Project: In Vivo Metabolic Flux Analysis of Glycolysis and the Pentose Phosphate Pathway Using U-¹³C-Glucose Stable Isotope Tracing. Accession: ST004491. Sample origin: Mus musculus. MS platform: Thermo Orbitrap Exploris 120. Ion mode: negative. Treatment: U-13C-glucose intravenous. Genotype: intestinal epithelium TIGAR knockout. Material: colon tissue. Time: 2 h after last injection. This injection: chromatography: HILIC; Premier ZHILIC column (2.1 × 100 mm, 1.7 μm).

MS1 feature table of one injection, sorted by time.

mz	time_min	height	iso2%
160.0074	2.28	4.9e5	-
168.9894	2.28	4.3e5	-
448.1963	2.28	4.1e5	-
88.0404	2.28	2.3e5	-
307.0472	2.28	1.7e6	-
164.0717	2.28	9.8e5	-
246.0282	2.28	7.5e5	34
153.0306	2.28	6.1e5	-
288.0766	2.28	6.0e5	-
317.1017	2.28	3.3e5	45
396.2180	2.28	3.1e5	-
293.1754	2.28	3.0e5	-
343.1724	2.28	2.5e5	-
308.0447	2.28	2.5e5	-
137.0357	2.28	2.4e5	-
231.1350	2.29	6.5e5	-
173.0091	2.29	5.5e5	-
134.0472	2.29	3.3e5	-
70.0298	2.29	2.5e5	-
297.1932	2.29	4.2e5	-
354.0761	2.29	3.8e5	32
163.0612	2.30	2.0e6	-
223.0823	2.30	1.4e6	2
73.0295	2.30	2.8e5	-
101.0244	2.30	2.4e5	-
160.9357	2.30	6.6e5	-
199.0379	2.30	3.8e5	33
159.9392	2.30	3.2e5	-
112.0516	2.31	5.6e5	-
193.0288	2.31	3.6e5	-
224.0234	2.31	3.3e5	-
122.9758	2.31	2.5e5	-
173.0091	2.31	6.0e5	-
189.0339	2.31	4.8e5	-
262.9865	2.31	3.9e5	-
158.9393	2.32	1.4e6	-
226.9964	2.33	5.4e5	-
243.0180	2.34	7.8e5	5
159.9392	2.34	4.5e5	-
189.0339	2.34	7.5e5	5
